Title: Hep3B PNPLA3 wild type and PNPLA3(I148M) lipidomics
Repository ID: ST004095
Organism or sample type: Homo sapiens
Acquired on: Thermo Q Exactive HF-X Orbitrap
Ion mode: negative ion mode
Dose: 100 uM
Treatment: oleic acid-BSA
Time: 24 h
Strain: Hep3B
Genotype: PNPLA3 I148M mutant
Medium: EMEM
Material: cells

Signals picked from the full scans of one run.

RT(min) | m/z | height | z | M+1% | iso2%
11.79 | 883.6409 | 7.8e4 | - | - | -
11.79 | 1563.1314 | 7.2e4 | - | - | -
11.79 | 868.6013 | 6.9e4 | - | - | -
11.79 | 791.6091 | 6.6e4 | - | - | -
11.79 | 849.6188 | 5.9e4 | - | - | -
11.79 | 226.9656 | 5.7e4 | - | - | -
11.81 | 805.2244 | 5.7e4 | - | - | -
11.81 | 555.4980 | 4.1e4 | - | - | -
11.81 | 1587.1346 | 3.6e4 | - | - | -
11.82 | 801.6151 | 1.9e5 | - | - | -
11.82 | 676.4915 | 1.3e5 | - | - | -
11.82 | 791.0848 | 1.2e5 | - | - | -
11.82 | 926.5350 | 9.0e4 | - | - | -
11.82 | 1539.1333 | 8.7e4 | - | - | -
11.82 | 905.6121 | 7.5e4 | - | - | -
11.82 | 796.6418 | 6.6e4 | - | - | -
11.82 | 732.5458 | 5.1e4 | - | - | -
11.84 | 867.5976 | 2.3e5 | - | - | -
11.84 | 1543.1632 | 1.7e5 | 1 | 98 | 54
11.84 | 825.5482 | 1.5e5 | - | - | -
11.84 | 787.5736 | 1.3e5 | - | - | -
11.84 | 804.2048 | 1.3e5 | - | - | -
11.84 | 739.5900 | 1.0e5 | - | - | -
11.84 | 912.5872 | 7.6e4 | - | - | -
11.84 | 799.0223 | 7.2e4 | - | - | -
11.84 | 740.5635 | 5.9e4 | - | - | -
11.84 | 216.8791 | 5.9e4 | - | - | -
11.84 | 1611.1514 | 5.7e4 | - | - | -
11.84 | 1063.5383 | 5.0e4 | - | - | -
11.85 | 899.5653 | 1.3e5 | 1 | 42 | -
11.85 | 795.5893 | 1.2e5 | - | - | -
11.85 | 1001.5664 | 9.5e4 | - | - | -
11.85 | 845.5321 | 7.4e4 | - | - | -
11.85 | 792.0716 | 6.3e4 | - | - | -
11.85 | 784.1230 | 5.3e4 | - | - | -
11.87 | 582.5104 | 3.3e5 | 1 | 39 | -
11.87 | 650.4974 | 2.5e5 | 1 | 32 | -
11.87 | 1493.1282 | 8.4e4 | 1 | 80 | -
11.87 | 426.4031 | 4.4e4 | - | - | -
11.88 | 920.5638 | 7.0e4 | - | - | -
11.88 | 1574.1278 | 5.4e4 | - | - | -
11.90 | 708.5459 | 2.5e5 | - | - | -
11.90 | 904.6075 | 1.0e5 | - | - | -
11.90 | 862.5972 | 9.1e4 | - | - | -
11.90 | 1562.1225 | 7.4e4 | - | - | -
11.90 | 705.5193 | 7.0e4 | - | - | -
11.90 | 302.8317 | 5.7e4 | - | - | -
11.90 | 852.6247 | 5.3e4 | - | - | -
11.90 | 215.0923 | 3.7e4 | - | - | -
11.90 | 232.9309 | 3.5e4 | - | - | -
11.91 | 1099.2703 | 1.1e5 | 1 | 72 | 88
11.91 | 851.5635 | 7.9e4 | - | - | -
11.91 | 920.5169 | 7.6e4 | - | - | -
11.91 | 223.0281 | 5.4e4 | - | - | -
11.91 | 716.6162 | 3.5e4 | - | - | -
11.93 | 212.9787 | 2.9e5 | - | - | -
11.93 | 285.2072 | 4.0e4 | - | - | -
11.94 | 849.5494 | 2.0e5 | - | - | -
11.94 | 875.5662 | 1.9e5 | 1 | 77 | -
11.94 | 1518.1312 | 7.4e4 | 1 | 89 | -
11.94 | 239.0593 | 5.2e4 | - | - | -
11.94 | 224.8799 | 4.4e4 | - | - | -
11.95 | 743.5346 | 2.3e5 | - | - | -
11.95 | 495.4784 | 8.5e4 | - | - | -
11.95 | 851.6284 | 7.2e4 | - | - | -
11.95 | 1536.1069 | 6.2e4 | 1 | 73 | -
11.95 | 227.0921 | 4.9e4 | - | - | -
11.95 | 299.2590 | 4.8e4 | - | - | -
11.95 | 1550.1129 | 4.6e4 | - | - | -
11.97 | 913.5801 | 3.1e5 | 1 | 56 | -
11.97 | 923.5827 | 9.3e4 | - | - | -
11.97 | 239.0922 | 5.9e4 | - | - | -
11.97 | 797.2015 | 5.5e4 | - | - | -
11.97 | 863.6007 | 4.9e4 | - | - | -
11.97 | 239.1286 | 4.1e4 | - | - | -
11.98 | 810.5671 | 2.9e5 | - | - | -
11.98 | 249.9778 | 1.5e5 | - | - | -
11.98 | 794.5724 | 1.3e5 | - | - | -
11.98 | 894.4821 | 9.8e4 | - | - | -
11.98 | 770.4958 | 9.5e4 | - | - | -
11.98 | 1510.0816 | 5.3e4 | - | - | -
12.00 | 884.5646 | 2.6e5 | - | - | -
12.00 | 900.4985 | 1.1e5 | 1 | 67 | -
12.00 | 1023.5395 | 7.4e4 | - | - | -
12.00 | 482.3357 | 5.6e4 | - | - | -
12.00 | 1017.5244 | 4.2e4 | - | - | -
12.01 | 955.5527 | 2.8e5 | 1 | 69 | 19
12.01 | 819.5870 | 1.7e5 | - | - | -
12.01 | 922.5792 | 1.7e5 | - | - | -
12.01 | 672.4979 | 1.0e5 | - | - | -
12.01 | 764.6065 | 1.0e5 | - | - | -
12.01 | 1532.0715 | 9.2e4 | - | - | -
12.01 | 742.6321 | 7.5e4 | 1 | 70 | -
12.01 | 280.9829 | 5.1e4 | - | - | -
12.03 | 811.5747 | 1.7e5 | 1 | 36 | -
12.03 | 756.5545 | 1.1e5 | 1 | 74 | -
12.03 | 1538.1146 | 5.9e4 | 1 | 102 | -
12.03 | 744.5987 | 5.4e4 | - | - | -
12.03 | 1655.1065 | 5.0e4 | - | - | -
12.03 | 581.1380 | 4.9e4 | - | - | -
12.04 | 484.9998 | 8.1e4 | - | - | -
12.04 | 793.5447 | 6.7e4 | - | - | -
12.04 | 748.6150 | 4.7e4 | - | - | -
12.04 | 426.4036 | 4.5e4 | - | - | -
12.04 | 920.5130 | 3.6e4 | - | - | -
12.04 | 283.1914 | 3.5e4 | - | - | -
12.06 | 896.4968 | 1.2e5 | 1 | 52 | -
12.06 | 760.5500 | 1.2e5 | 1 | 41 | -
12.06 | 1478.8724 | 6.7e4 | 1 | 90 | -
12.07 | 762.6008 | 2.0e5 | - | - | -
12.07 | 902.5143 | 1.9e5 | 1 | 42 | -
12.07 | 1534.0848 | 6.8e4 | 1 | 96 | -
12.07 | 313.2384 | 5.9e4 | - | - | -
12.07 | 482.4656 | 4.4e4 | - | - | -
12.08 | 825.6337 | 2.8e5 | 1 | 55 | -
12.08 | 796.5120 | 2.3e5 | 1 | 67 | -
12.08 | 736.5501 | 1.6e5 | - | - | -
12.08 | 702.5861 | 8.2e4 | - | - | -
12.08 | 952.5501 | 7.9e4 | - | - | -
12.08 | 864.4986 | 7.7e4 | - | - | -
12.08 | 970.5019 | 6.7e4 | - | - | -
12.08 | 798.5633 | 5.9e4 | - | - | -
12.08 | 786.5680 | 5.4e4 | - | - | -
12.08 | 831.6470 | 5.3e4 | - | - | -
12.08 | 215.1284 | 4.5e4 | - | - | -
12.10 | 836.5824 | 2.6e5 | 1 | 65 | -
12.10 | 859.5892 | 7.5e4 | - | - | -
12.10 | 454.4348 | 5.9e4 | - | - | -
12.10 | 229.1440 | 5.0e4 | - | - | -
12.10 | 858.4833 | 5.0e4 | - | - | -
12.10 | 774.6387 | 4.6e4 | - | - | -
12.10 | 462.3223 | 4.1e4 | - | - | -
12.11 | 600.5038 | 3.1e5 | 1 | 26 | -
12.11 | 848.5443 | 1.3e5 | - | - | -
12.11 | 669.5508 | 1.1e5 | - | - | -
12.11 | 344.9788 | 8.9e4 | - | - | -
12.11 | 555.4986 | 5.8e4 | - | - | -
12.11 | 621.5213 | 4.5e4 | - | - | -
12.13 | 650.1906 | 6.5e4 | - | - | -
12.14 | 582.2512 | 1.1e5 | 2 | 78 | -
12.14 | 608.5067 | 8.7e4 | - | - | -
12.14 | 1121.0252 | 7.9e4 | - | - | -
12.14 | 248.9527 | 5.6e4 | - | - | -
12.14 | 302.8302 | 4.8e4 | - | - | -
12.14 | 782.4957 | 4.7e4 | - | - | -
12.14 | 523.5092 | 4.6e4 | - | - | -
12.16 | 668.5473 | 2.6e5 | - | - | -
12.16 | 696.4878 | 2.4e5 | 1 | 48 | -
12.16 | 1275.7921 | 1.0e5 | - | - | -
12.16 | 888.4979 | 9.7e4 | 1 | 49 | -
12.16 | 586.6299 | 8.4e4 | - | - | -
12.16 | 846.5275 | 7.9e4 | - | - | -
12.16 | 626.5365 | 6.6e4 | - | - | -
12.16 | 737.5518 | 6.2e4 | - | - | -
12.16 | 817.5141 | 5.6e4 | - | - | -
12.16 | 655.3624 | 5.5e4 | - | - | -
12.16 | 645.6884 | 5.4e4 | - | - | -
12.16 | 329.2332 | 3.7e4 | - | - | -
12.17 | 248.9725 | 2.2e5 | - | - | -
12.17 | 934.6472 | 1.7e5 | 1 | 64 | -
12.17 | 214.3983 | 1.3e5 | - | - | -
12.17 | 1122.7146 | 9.8e4 | 1 | 83 | -
12.17 | 578.4337 | 8.3e4 | - | - | -
12.17 | 241.9959 | 7.9e4 | - | - | -
12.17 | 882.4820 | 7.0e4 | - | - | -
12.17 | 939.5972 | 7.0e4 | - | - | -
12.17 | 499.4354 | 6.4e4 | - | - | -
12.17 | 280.9829 | 6.4e4 | - | - | -
12.17 | 233.9301 | 6.2e4 | - | - | -
12.17 | 297.1620 | 5.7e4 | - | - | -
12.17 | 227.0921 | 5.2e4 | - | - | -
12.17 | 211.0972 | 4.4e4 | - | - | -
12.17 | 645.4492 | 4.4e4 | - | - | -
12.19 | 800.5457 | 2.4e5 | - | - | -
12.19 | 862.5578 | 1.9e5 | 1 | 41 | -
12.19 | 425.3999 | 1.6e5 | 1 | 37 | -
12.19 | 570.5103 | 1.4e5 | - | - | -
12.19 | 737.6777 | 1.1e5 | 1 | 55 | -
12.19 | 805.6653 | 8.9e4 | - | - | -
12.19 | 735.5191 | 7.7e4 | - | - | -
12.19 | 860.5902 | 6.7e4 | - | - | -
12.19 | 816.5098 | 6.5e4 | - | - | -
12.19 | 956.4845 | 6.0e4 | - | - | -
12.19 | 863.6028 | 6.0e4 | - | - | -
12.19 | 816.5207 | 5.9e4 | - | - | -
12.19 | 764.6042 | 5.7e4 | - | - | -
12.19 | 242.1759 | 4.1e4 | - | - | -
12.19 | 486.9968 | 3.7e4 | - | - | -
12.20 | 453.4312 | 1.6e5 | - | - | -
12.20 | 509.4935 | 6.0e4 | - | - | -
12.20 | 232.9310 | 4.3e4 | - | - | -
12.20 | 829.5337 | 4.3e4 | - | - | -
12.20 | 204.9398 | 4.2e4 | - | - | -
12.20 | 409.3109 | 3.8e4 | - | - | -
12.22 | 638.4979 | 7.9e4 | - | - | -
12.22 | 407.1686 | 7.2e4 | - | - | -
12.22 | 203.0596 | 6.4e4 | - | - | -
12.22 | 657.4740 | 4.3e4 | - | - | -
12.23 | 903.5180 | 7.4e4 | - | - | -
12.23 | 1038.4880 | 5.3e4 | - | - | -
12.23 | 312.1720 | 4.7e4 | - | - | -
12.23 | 897.5027 | 4.2e4 | - | - | -
12.23 | 333.0953 | 3.6e4 | - | - | -
12.24 | 763.6016 | 1.4e5 | - | - | -
12.24 | 964.4848 | 5.6e4 | 1 | 60 | -
12.24 | 359.0708 | 3.9e4 | - | - | -
12.24 | 326.1874 | 3.8e4 | - | - | -
12.26 | 880.5324 | 1.1e5 | 1 | 49 | -
12.26 | 970.5014 | 6.1e4 | - | - | -
12.26 | 762.5327 | 5.9e4 | 1 | 43 | -
12.26 | 967.5534 | 4.1e4 | - | - | -
12.27 | 875.5663 | 5.6e4 | - | - | -
12.27 | 661.4816 | 4.8e4 | 1 | 45 | -
12.27 | 214.3964 | 4.3e4 | - | - | -
12.27 | 774.6375 | 4.3e4 | - | - | -
12.27 | 827.6407 | 3.8e4 | - | - | -
12.27 | 314.1123 | 3.5e4 | - | - | -
12.29 | 300.0964 | 1.0e5 | - | - | -
12.29 | 212.9104 | 5.0e4 | - | - | -
12.29 | 242.9944 | 3.9e4 | - | - | -
12.29 | 904.5245 | 3.8e4 | - | - | -
12.30 | 902.6044 | 5.3e4 | 1 | 60 | -
12.30 | 236.9296 | 5.2e4 | - | - | -
12.30 | 595.3252 | 3.8e4 | - | - | -
12.32 | 232.9862 | 7.0e4 | - | - | -
12.32 | 316.9477 | 5.1e4 | - | - | -
12.33 | 299.9189 | 1.5e5 | - | - | -
12.33 | 271.0158 | 1.3e5 | - | - | -
12.33 | 310.9309 | 7.5e4 | - | - | -
12.33 | 1233.7833 | 5.1e4 | 1 | 62 | -
12.35 | 226.9781 | 3.3e5 | - | - | -
12.35 | 329.0325 | 1.2e5 | - | - | -
12.35 | 228.9054 | 6.8e4 | - | - | -
12.35 | 799.5491 | 6.3e4 | - | - | -
12.35 | 264.9343 | 5.3e4 | - | - | -
12.38 | 755.5432 | 2.5e5 | - | - | -
12.38 | 242.9432 | 2.0e5 | - | - | -
12.38 | 698.5134 | 7.2e4 | 1 | 39 | -
12.38 | 384.9352 | 6.9e4 | - | - | -
12.38 | 755.4851 | 4.5e4 | 1 | 51 | -
12.38 | 378.9181 | 3.7e4 | - | - | -
12.39 | 864.5730 | 1.1e5 | - | - | -
12.39 | 868.5897 | 4.3e4 | - | - | -
12.41 | 812.5824 | 3.0e5 | - | - | -
12.41 | 769.5748 | 1.2e5 | - | - | -
12.41 | 1207.7685 | 1.2e5 | 1 | 63 | -
12.41 | 860.5448 | 5.4e4 | - | - | -
12.41 | 1462.8799 | 5.0e4 | 1 | 104 | -
12.42 | 912.5769 | 6.4e4 | - | - | -
12.42 | 820.5876 | 6.3e4 | - | - | -
12.42 | 598.4972 | 5.8e4 | - | - | -
12.42 | 972.5949 | 5.1e4 | - | - | -
12.44 | 762.5656 | 2.9e5 | - | - | -
12.44 | 946.5800 | 9.9e4 | - | - | -
12.44 | 824.5834 | 7.0e4 | - | - | -
12.45 | 914.5350 | 2.6e5 | - | - | -
12.45 | 801.6146 | 2.0e5 | - | - | -
12.47 | 908.5192 | 3.1e5 | - | - | -
12.48 | 1535.1706 | 3.0e5 | 1 | 88 | 79
12.48 | 784.9283 | 2.3e5 | - | - | -
12.51 | 940.5507 | 3.5e5 | - | - | -
12.52 | 796.5478 | 3.2e5 | - | - | -
12.52 | 819.5627 | 2.4e5 | - | - | -
12.54 | 302.8274 | 2.5e5 | - | - | -
12.57 | 918.5549 | 3.0e5 | - | - | -
12.62 | 886.6090 | 2.6e5 | - | - | -
12.64 | 823.6184 | 2.9e5 | - | - | -
12.67 | 830.7899 | 2.6e5 | - | - | -
12.68 | 582.5292 | 2.7e5 | - | - | -
12.70 | 207.9040 | 2.7e5 | - | - | -
12.70 | 914.5528 | 2.5e5 | - | - | -
12.71 | 207.8986 | 3.0e5 | - | - | -
12.73 | 944.5733 | 3.2e5 | - | - | -
12.74 | 1571.1025 | 2.2e5 | - | - | -
12.75 | 722.1495 | 2.0e5 | - | - | -
12.77 | 716.1689 | 2.5e5 | - | - | -
12.78 | 802.6152 | 3.3e5 | - | - | -
12.87 | 742.3700 | 2.8e5 | 3 | 131 | -
12.88 | 311.1685 | 2.6e5 | - | - | -
12.88 | 467.4466 | 1.7e5 | - | - | -
12.90 | 281.2491 | 3.4e5 | - | - | -
12.90 | 1579.1479 | 2.3e5 | - | - | -
12.91 | 1597.1192 | 2.3e5 | - | - | -
12.93 | 826.5016 | 3.3e5 | - | - | -
12.97 | 889.5820 | 3.4e5 | - | - | -
12.97 | 1044.8551 | 3.2e5 | - | - | -
12.97 | 1532.0765 | 3.0e5 | 1 | 150 | -
12.98 | 749.5336 | 3.4e5 | - | - | -
12.98 | 709.6468 | 3.3e5 | - | - | -
13.00 | 1583.1014 | 2.1e5 | - | - | -
13.00 | 1577.1353 | 2.0e5 | 1 | 87 | -
13.00 | 701.5839 | 2.0e5 | - | - | -
13.00 | 781.5623 | 1.6e5 | - | - | -
13.00 | 1582.1006 | 1.3e5 | - | - | -
13.01 | 850.5009 | 3.0e5 | 1 | 48 | -
13.03 | 664.5139 | 2.0e5 | - | - | -
13.03 | 303.2326 | 1.8e5 | - | - | -
13.03 | 1075.8855 | 1.6e5 | - | - | -
13.04 | 773.7797 | 3.3e5 | - | - | -
13.04 | 761.3808 | 3.1e5 | - | - | -
13.04 | 1485.0710 | 1.6e5 | - | - | -
13.06 | 582.5294 | 2.6e5 | - | - | -
13.06 | 701.5136 | 1.9e5 | - | - | -
13.06 | 481.3322 | 1.5e5 | - | - | -
13.07 | 801.5650 | 2.2e5 | - | - | -
13.07 | 837.5444 | 1.5e5 | - | - | -
13.07 | 823.6605 | 1.0e5 | - | - | -
13.09 | 784.5120 | 1.8e5 | - | - | -
13.09 | 652.5136 | 1.7e5 | - | - | -
13.09 | 900.5848 | 1.6e5 | - | - | -
13.09 | 719.5325 | 1.3e5 | - | - | -
13.09 | 827.5649 | 1.2e5 | - | - | -
13.09 | 1579.1541 | 1.0e5 | - | - | -
13.09 | 922.5133 | 9.6e4 | - | - | -
13.09 | 440.4187 | 8.7e4 | - | - | -
13.10 | 777.6106 | 2.7e5 | - | - | -
13.10 | 1327.8109 | 1.1e5 | 1 | 91 | -
13.10 | 846.5481 | 8.6e4 | - | - | -
13.10 | 817.5727 | 7.6e4 | - | - | -
13.12 | 649.5139 | 2.1e5 | - | - | -
13.12 | 961.5527 | 9.7e4 | - | - | -
13.12 | 808.5871 | 8.5e4 | - | - | -
13.12 | 736.5847 | 7.4e4 | - | - | -
13.13 | 1591.1715 | 1.4e5 | 1 | 48 | -
13.13 | 874.5702 | 1.0e5 | - | - | -
13.13 | 233.9301 | 8.7e4 | - | - | -
13.13 | 883.6130 | 6.1e4 | - | - | -
13.13 | 462.3228 | 5.9e4 | - | - | -
13.13 | 843.5381 | 5.8e4 | - | - | -
13.13 | 211.0971 | 4.7e4 | - | - | -
13.15 | 826.5605 | 2.4e5 | - | - | -
13.15 | 924.5940 | 1.3e5 | 1 | 71 | -
13.15 | 857.5336 | 1.1e5 | - | - | -
13.15 | 804.6643 | 9.9e4 | - | - | -
13.15 | 830.1393 | 7.0e4 | - | - | -
13.15 | 1618.1894 | 5.8e4 | - | - | -
13.15 | 822.5640 | 5.6e4 | - | - | -
13.15 | 907.6265 | 5.5e4 | - | - | -
13.15 | 804.1505 | 5.4e4 | 3 | 183 | -
13.16 | 704.5234 | 1.4e5 | - | - | -
13.16 | 778.6163 | 1.3e5 | - | - | -
13.16 | 934.5342 | 1.2e5 | - | - | -
13.16 | 804.6465 | 8.0e4 | - | - | -
13.16 | 941.5544 | 7.5e4 | - | - | -
13.16 | 944.5727 | 7.2e4 | - | - | -
13.16 | 904.5281 | 7.0e4 | - | - | -
13.16 | 918.5561 | 6.6e4 | - | - | -
13.16 | 831.0167 | 6.3e4 | - | - | -
13.16 | 221.1544 | 5.3e4 | - | - | -
13.16 | 924.5107 | 5.2e4 | - | - | -
13.16 | 555.4977 | 5.1e4 | - | - | -
13.16 | 426.4035 | 4.3e4 | - | - | -
13.16 | 716.6167 | 3.7e4 | - | - | -
13.16 | 201.1444 | 3.6e4 | - | - | -
13.17 | 1028.5371 | 7.5e4 | - | - | -
13.19 | 439.4155 | 1.9e5 | - | - | -
13.19 | 865.5799 | 1.5e5 | - | - | -
13.19 | 940.4850 | 8.5e4 | - | - | -
13.19 | 852.5759 | 7.8e4 | 1 | 69 | -
13.19 | 821.5662 | 6.6e4 | - | - | -
13.19 | 820.5632 | 6.1e4 | - | - | -
13.21 | 220.8770 | 5.0e4 | - | - | -
13.21 | 810.5709 | 4.0e4 | - | - | -
13.21 | 283.1915 | 3.5e4 | - | - | -
13.22 | 715.6127 | 7.1e4 | - | - | -
13.22 | 294.1792 | 6.2e4 | - | - | -
13.22 | 248.9525 | 5.0e4 | - | - | -
13.22 | 239.0922 | 4.9e4 | - | - | -
13.22 | 863.5642 | 4.8e4 | - | - | -
13.22 | 207.6532 | 3.9e4 | - | - | -
13.22 | 227.0922 | 3.9e4 | - | - | -
13.22 | 858.5342 | 3.7e4 | - | - | -
13.24 | 742.4619 | 1.2e5 | - | - | -
13.24 | 946.5014 | 1.1e5 | 1 | 67 | -
13.24 | 847.5837 | 7.0e4 | - | - | -
13.24 | 742.9057 | 6.7e4 | - | - | -
13.24 | 914.5514 | 5.8e4 | - | - | -
13.24 | 1030.8764 | 3.8e4 | - | - | -
13.24 | 497.4575 | 3.5e4 | - | - | -
13.25 | 1379.8415 | 3.0e5 | 1 | 96 | 44
13.25 | 878.5137 | 2.9e5 | 1 | 56 | -
13.25 | 966.5660 | 2.3e5 | 1 | 54 | -
13.25 | 742.6196 | 1.5e5 | - | - | -
13.25 | 750.5451 | 1.4e5 | 1 | 54 | -
13.25 | 853.6441 | 1.2e5 | - | - | -
13.25 | 838.5975 | 1.1e5 | - | - | -
13.25 | 742.6000 | 7.5e4 | - | - | -
13.25 | 1596.1191 | 7.2e4 | 1 | 88 | -
13.25 | 742.1769 | 6.9e4 | - | - | -
13.25 | 742.6367 | 5.7e4 | - | - | -
13.25 | 935.5399 | 5.1e4 | - | - | -
13.25 | 1008.4719 | 4.8e4 | - | - | -
13.25 | 799.5298 | 4.8e4 | - | - | -
13.25 | 748.6169 | 3.9e4 | - | - | -
13.26 | 1192.7565 | 1.6e5 | 1 | 71 | 37
13.26 | 795.6341 | 9.9e4 | - | - | -
13.26 | 941.4890 | 6.7e4 | - | - | -
13.26 | 742.9206 | 5.4e4 | - | - | -
13.26 | 761.5165 | 5.2e4 | - | - | -
13.28 | 297.1528 | 6.9e4 | - | - | -
